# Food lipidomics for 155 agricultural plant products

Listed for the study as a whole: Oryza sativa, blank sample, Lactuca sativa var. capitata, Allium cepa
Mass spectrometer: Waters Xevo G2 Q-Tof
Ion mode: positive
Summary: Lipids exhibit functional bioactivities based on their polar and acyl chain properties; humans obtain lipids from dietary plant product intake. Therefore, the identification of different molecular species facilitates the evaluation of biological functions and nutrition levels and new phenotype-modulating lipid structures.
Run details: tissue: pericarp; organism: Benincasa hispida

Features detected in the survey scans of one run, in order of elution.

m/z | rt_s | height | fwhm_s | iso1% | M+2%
151.120 | 295 | 3.6e2 | 7 | - | -
746.576 | 296 | 7.0e2 | 5 | - | -
139.122 | 296 | 4.0e2 | 15 | - | -
714.500 | 296 | 4.0e2 | 6 | - | -
802.660 | 297 | 5.4e2 | 4 | - | -
675.589 | 297 | 5.1e2 | 10 | - | -
392.285 | 297 | 4.7e2 | 27 | - | -
843.577 | 297 | 1.2e3 | 5 | - | -
903.562 | 297 | 1.1e3 | 8 | - | -
717.532 | 297 | 8.2e2 | 11 | - | -
313.265 | 297 | 5.8e2 | 6 | - | -
803.613 | 297 | 4.9e2 | 3 | - | -
142.123 | 297 | 4.5e2 | 33 | - | -
891.525 | 298 | 1.0e3 | 4 | - | -
892.527 | 298 | 9.6e2 | 4 | - | -
780.626 | 298 | 7.6e2 | 7 | 60 | -
772.573 | 298 | 6.3e2 | 5 | - | -
715.522 | 298 | 5.1e2 | 13 | - | -
892.500 | 298 | 4.2e2 | 5 | - | -
780.642 | 299 | 9.9e2 | 6 | 46 | -
740.625 | 299 | 6.2e2 | 6 | - | -
904.552 | 299 | 6.1e2 | 6 | - | -
761.596 | 299 | 1.0e3 | 6 | - | -
589.474 | 299 | 9.5e2 | 5 | 37 | -
702.617 | 299 | 6.1e2 | 4 | - | -
610.474 | 299 | 5.0e2 | 4 | - | -
567.503 | 299 | 4.5e2 | 3 | - | -
828.691 | 299 | 4.5e2 | 8 | - | -
626.543 | 299 | 3.5e2 | 5 | - | -
170.127 | 300 | 9.9e2 | 6 | - | -
791.643 | 300 | 8.4e2 | 8 | - | -
691.548 | 300 | 7.8e2 | 4 | - | -
431.384 | 300 | 6.7e2 | 3 | - | -
701.604 | 300 | 5.7e2 | 4 | 70 | -
717.581 | 300 | 5.4e2 | 3 | - | -
698.600 | 300 | 3.7e2 | 11 | - | -
489.433 | 300 | 3.5e2 | 3 | - | -
785.596 | 300 | 1.3e3 | 2 | - | -
183.149 | 300 | 1.1e3 | 17 | - | -
626.576 | 300 | 9.2e2 | 7 | - | -
693.548 | 300 | 8.4e2 | 3 | - | -
658.564 | 300 | 7.0e2 | 3 | - | -
311.259 | 300 | 4.3e2 | 6 | - | -
802.631 | 300 | 4.2e2 | 5 | - | -
792.634 | 300 | 3.3e2 | 12 | - | -
998.737 | 301 | 1.0e3 | 3 | - | -
715.614 | 301 | 5.7e2 | 7 | - | -
770.628 | 301 | 3.8e2 | 6 | - | -
207.165 | 301 | 3.4e2 | 4 | - | -
626.560 | 302 | 1.3e3 | 5 | - | -
171.145 | 302 | 9.5e2 | 8 | - | -
549.487 | 302 | 9.3e2 | 3 | 36 | -
207.156 | 302 | 6.5e2 | 3 | - | -
1016.754 | 302 | 6.3e2 | 3 | - | -
714.509 | 302 | 5.4e2 | 16 | - | -
1015.754 | 302 | 4.2e2 | 5 | - | -
199.175 | 302 | 3.5e2 | 5 | - | -
762.603 | 302 | 8.6e2 | 6 | - | -
664.589 | 302 | 7.4e2 | 2 | - | -
678.563 | 302 | 5.0e2 | 4 | - | -
427.379 | 302 | 4.6e2 | 48 | - | -
727.615 | 303 | 1.0e3 | 9 | - | -
692.561 | 303 | 8.1e2 | 7 | - | -
151.125 | 303 | 6.6e2 | 12 | - | -
776.625 | 303 | 4.0e2 | 10 | - | -
129.103 | 303 | 4.0e2 | 5 | - | -
605.513 | 303 | 3.6e2 | 3 | - | -
657.592 | 303 | 3.4e2 | 12 | - | -
810.584 | 304 | 1.0e3 | 9 | - | -
712.489 | 304 | 7.8e2 | 13 | - | -
912.540 | 304 | 6.6e2 | 10 | - | -
128.108 | 304 | 5.8e2 | 29 | - | -
741.648 | 304 | 3.6e2 | 10 | - | -
831.585 | 304 | 3.4e2 | 7 | - | -
750.519 | 305 | 1.3e3 | 7 | - | -
632.474 | 305 | 8.8e2 | 8 | - | -
666.453 | 305 | 5.8e2 | 7 | - | -
903.575 | 305 | 5.3e2 | 8 | - | -
719.553 | 305 | 5.0e2 | 10 | - | -
681.579 | 307 | 8.3e2 | 8 | - | -
856.607 | 307 | 8.0e2 | 13 | 78 | -
617.513 | 307 | 4.2e2 | 8 | - | -
696.596 | 307 | 3.7e2 | 13 | - | -
779.536 | 308 | 5.8e2 | 24 | - | -
926.533 | 308 | 5.7e2 | 13 | - | -
992.759 | 308 | 4.9e2 | 11 | - | -
753.633 | 309 | 1.2e3 | 11 | - | -
551.426 | 309 | 1.0e3 | 9 | - | -
781.566 | 309 | 8.2e2 | 16 | - | -
924.523 | 309 | 6.8e2 | 6 | - | -
782.670 | 309 | 6.3e2 | 7 | - | -
733.552 | 309 | 4.8e2 | 9 | - | -
665.588 | 309 | 4.3e2 | 11 | - | -
170.129 | 311 | 1.1e3 | 59 | - | -
695.582 | 311 | 9.5e2 | 11 | - | -
778.559 | 311 | 8.3e2 | 7 | - | -
688.495 | 311 | 6.5e2 | 19 | - | -
963.580 | 311 | 6.4e2 | 9 | - | -
733.533 | 311 | 5.6e2 | 11 | - | -
696.570 | 311 | 3.4e2 | 8 | - | -
571.450 | 312 | 1.2e3 | 12 | - | -
601.513 | 312 | 1.2e3 | 13 | - | -
569.437 | 312 | 9.6e2 | 13 | - | -
700.590 | 312 | 8.7e2 | 11 | - | -
701.615 | 312 | 6.7e2 | 9 | - | -
974.727 | 314 | 1.2e3 | 10 | - | -
1550.155 | 314 | 7.6e2 | 5 | - | -
994.757 | 315 | 8.4e2 | 10 | 56 | -
975.716 | 315 | 7.9e2 | 9 | - | -
1017.764 | 317 | 9.5e2 | 8 | 85 | -
688.487 | 317 | 6.4e2 | 10 | - | -
691.509 | 317 | 4.6e2 | 15 | - | -
1000.752 | 318 | 1.2e3 | 8 | - | -
938.537 | 318 | 9.5e2 | 10 | 46 | -
893.330 | 318 | 4.9e2 | 12 | - | -
838.644 | 318 | 4.3e2 | 8 | - | -
568.427 | 320 | 5.8e2 | 8 | - | -
886.681 | 320 | 5.2e2 | 5 | - | -
842.583 | 320 | 5.1e2 | 6 | - | -
429.377 | 320 | 5.0e2 | 8 | - | -
650.580 | 322 | 6.3e2 | 7 | - | -
1022.745 | 322 | 4.9e2 | 6 | - | -
686.205 | 322 | 5.0e2 | 4 | - | -
279.161 | 323 | 5.4e2 | 5 | - | -
125.108 | 323 | 3.6e2 | 31 | - | -
554.419 | 324 | 8.5e2 | 8 | - | -
149.021 | 324 | 7.2e2 | 10 | - | -
626.569 | 324 | 5.1e2 | 6 | - | -
167.034 | 324 | 3.5e2 | 17 | - | -
114.095 | 325 | 4.8e2 | 4 | - | -
139.123 | 325 | 3.9e2 | 28 | - | -
552.506 | 326 | 3.4e2 | 5 | - | -
573.492 | 326 | 3.3e2 | 4 | - | -
169.134 | 326 | 1.2e3 | 11 | - | -
655.563 | 327 | 8.4e2 | 15 | - | -
716.516 | 327 | 7.5e2 | 5 | - | -
664.622 | 327 | 6.2e2 | 11 | - | -
301.218 | 327 | 4.8e2 | 5 | - | -
1531.135 | 327 | 3.4e2 | 4 | - | -
870.701 | 328 | 5.5e2 | 6 | - | -
910.530 | 328 | 4.0e2 | 13 | - | -
577.511 | 329 | 1.1e3 | 7 | - | -
787.615 | 329 | 9.2e2 | 7 | - | -
774.602 | 329 | 5.8e2 | 13 | - | -
756.667 | 329 | 3.8e2 | 6 | - | -
1019.773 | 330 | 1.2e3 | 6 | - | -
845.659 | 330 | 1.0e3 | 6 | - | -
155.119 | 330 | 4.0e2 | 19 | - | -
881.693 | 332 | 1.2e3 | 4 | 33 | -
778.542 | 332 | 6.7e2 | 18 | - | -
423.280 | 332 | 5.9e2 | 11 | - | -
129.103 | 332 | 5.5e2 | 14 | - | -
1002.798 | 332 | 5.3e2 | 9 | - | -
992.617 | 332 | 4.5e2 | 14 | - | -
857.616 | 333 | 1.2e3 | 9 | - | -
870.637 | 333 | 1.1e3 | 9 | - | -
904.569 | 333 | 9.7e2 | 7 | - | -
757.561 | 333 | 8.2e2 | 16 | - | -
183.152 | 333 | 6.1e2 | 13 | - | -
715.646 | 333 | 4.6e2 | 10 | - | -
908.536 | 333 | 4.1e2 | 14 | - | -
114.091 | 333 | 3.8e2 | 28 | - | -
951.609 | 335 | 9.6e2 | 8 | - | -
1024.747 | 335 | 9.3e2 | 11 | - | -
341.310 | 335 | 8.7e2 | 7 | - | -
190.958 | 335 | 7.5e2 | 38 | - | -
866.685 | 335 | 6.9e2 | 11 | - | -
755.664 | 335 | 3.5e2 | 10 | - | -
822.596 | 336 | 1.0e3 | 7 | - | -
1025.766 | 336 | 4.3e2 | 10 | - | -
909.521 | 336 | 3.8e2 | 9 | - | -
170.128 | 338 | 1.1e3 | 9 | - | -
169.132 | 338 | 1.0e3 | 11 | - | -
712.498 | 338 | 7.3e2 | 15 | - | -
846.647 | 338 | 4.8e2 | 9 | - | -
810.688 | 338 | 3.4e2 | 8 | - | -
1022.791 | 339 | 9.3e2 | 8 | 66 | -
463.492 | 339 | 7.4e2 | 6 | - | -
690.513 | 339 | 4.3e2 | 18 | - | -
898.717 | 339 | 3.4e2 | 9 | - | -
943.564 | 340 | 9.2e2 | 13 | 62 | -
868.692 | 340 | 8.9e2 | 4 | - | -
845.603 | 340 | 8.6e2 | 14 | - | -
975.768 | 340 | 7.5e2 | 13 | - | -
991.608 | 340 | 7.2e2 | 23 | - | -
819.649 | 340 | 3.9e2 | 5 | - | -
713.492 | 340 | 3.8e2 | 18 | - | -
874.617 | 341 | 9.9e2 | 8 | - | -
871.631 | 341 | 8.9e2 | 10 | - | -
1577.183 | 341 | 6.4e2 | 5 | - | -
783.563 | 341 | 5.9e2 | 13 | - | -
814.649 | 341 | 5.5e2 | 4 | - | -
996.786 | 342 | 6.8e2 | 5 | - | -
155.115 | 342 | 4.7e2 | 8 | - | -
687.607 | 342 | 4.1e2 | 7 | - | -
787.724 | 342 | 4.0e2 | 4 | - | -
1020.756 | 342 | 3.8e2 | 8 | - | -
870.621 | 343 | 9.7e2 | 12 | - | -
818.665 | 343 | 8.9e2 | 10 | - | -
688.488 | 343 | 7.2e2 | 10 | - | -
